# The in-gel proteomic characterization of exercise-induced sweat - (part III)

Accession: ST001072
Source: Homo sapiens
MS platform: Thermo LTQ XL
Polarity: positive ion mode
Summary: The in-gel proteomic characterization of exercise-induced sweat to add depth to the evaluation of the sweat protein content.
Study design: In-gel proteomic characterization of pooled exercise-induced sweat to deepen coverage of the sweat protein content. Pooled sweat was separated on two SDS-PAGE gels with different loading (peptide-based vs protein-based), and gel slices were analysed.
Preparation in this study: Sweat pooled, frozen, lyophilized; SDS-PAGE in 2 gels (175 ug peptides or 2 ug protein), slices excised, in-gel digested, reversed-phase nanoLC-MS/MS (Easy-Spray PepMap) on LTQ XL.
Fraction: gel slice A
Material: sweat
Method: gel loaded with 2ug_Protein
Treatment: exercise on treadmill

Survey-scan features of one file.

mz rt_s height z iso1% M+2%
1144.446 2099 1.5e5 1 56 -
777.062 2106 1.0e5 1 23 -
1044.017 2113 7.3e5 - - -
1013.958 2113 1.9e5 2 118 -
878.923 2113 1.4e5 - - -
703.340 2113 1.0e5 - - -
793.067 2113 9.9e4 3 116 -
703.540 2113 8.7e4 - - -
878.672 2113 8.3e4 2 141 -
676.641 2113 8.0e4 - - -
703.741 2113 7.0e4 - - -
744.377 2113 6.4e4 - - -
970.970 2120 2.3e6 2 104 -
772.068 2120 7.4e4 - - -
848.399 2120 6.9e4 2 95 -
904.942 2120 6.0e4 2 93 -
736.431 2128 1.3e5 - - -
978.019 2128 1.0e5 2 112 -
764.870 2128 8.6e4 - - -
805.926 2145 2.3e5 2 90 -
661.838 2145 1.0e5 - - -
662.089 2145 7.2e4 - - -
1193.561 2152 2.2e5 1 69 28
1102.000 2152 6.3e4 - - -
1109.482 2152 5.6e4 - - -
1106.476 2152 5.3e4 - - -
732.330 2152 4.8e4 - - -
1050.506 2160 1.0e6 2 116 -
1062.497 2160 9.6e4 - - -
1069.981 2160 8.2e4 - - -
908.455 2160 7.4e4 - - -
955.930 2177 1.1e6 2 103 -
943.425 2177 1.7e5 2 80 -
890.398 2177 8.4e4 - - -
762.973 2177 7.4e4 - - -
762.771 2177 6.7e4 - - -
763.172 2177 6.5e4 - - -
1006.488 2177 6.4e4 - - -
761.731 2184 1.4e6 3 138 -
961.501 2184 3.6e5 1 44 -
1074.585 2184 1.7e5 1 55 -
780.457 2184 1.6e5 - - -
1142.093 2184 1.5e5 2 125 -
827.352 2184 1.3e5 2 71 -
605.303 2184 1.2e5 2 49 -
1108.553 2184 1.2e5 1 44 -
755.727 2184 1.2e5 3 166 -
783.181 2184 1.2e5 - - -
981.456 2184 8.8e4 - - -
994.508 2184 8.8e4 1 57 -
1175.634 2184 8.2e4 1 50 -
846.474 2184 7.6e4 - - -
757.059 2184 7.2e4 - - -
504.320 2184 6.7e4 - - -
554.780 2184 6.2e4 - - -
1210.604 2184 5.3e4 - - -
823.444 2184 5.0e4 - - -
458.187 2184 5.0e4 - - -
767.069 2191 3.5e5 - - -
1042.009 2191 2.7e5 2 111 -
639.358 2191 1.1e5 2 80 -
768.060 2199 1.1e5 - - -
867.764 2199 7.0e4 - - -
867.095 2199 6.0e4 - - -
961.447 2199 5.5e4 2 84 -
991.070 2207 1.2e5 - - -
876.439 2207 1.0e5 3 138 -
991.670 2207 8.7e4 - - -
991.269 2207 8.0e4 - - -
991.470 2207 7.8e4 - - -
968.259 2207 6.3e4 - - -
1086.025 2241 3.0e6 2 118 -
964.473 2241 4.8e5 1 44 16
1095.039 2241 3.5e5 1 22 -
1097.014 2241 3.3e5 2 116 -
724.352 2241 2.9e5 3 113 -
1104.998 2241 2.2e5 2 109 -
1095.535 2241 2.1e5 - - -
1108.007 2241 1.2e5 2 121 -
1112.985 2241 8.8e4 2 110 -
737.336 2241 7.8e4 - - -
477.229 2241 6.9e4 - - -
1695.820 2241 6.0e4 - - -
1004.992 2241 5.2e4 - - -
962.060 2248 9.7e5 - - -
961.060 2248 5.9e5 - - -
1207.576 2248 4.3e5 1 59 24
962.462 2248 2.7e5 - - -
907.451 2248 1.9e5 - - -
1202.325 2248 1.8e5 - - -
993.873 2248 1.4e5 - - -
994.073 2248 1.4e5 - - -
903.185 2248 1.4e5 - - -
993.671 2248 1.1e5 - - -
1076.485 2248 1.1e5 1 57 -
994.475 2248 8.5e4 - - -
994.273 2248 8.0e4 - - -
902.935 2248 7.7e4 - - -
389.181 2248 7.3e4 - - -
1067.030 2248 7.3e4 - - -
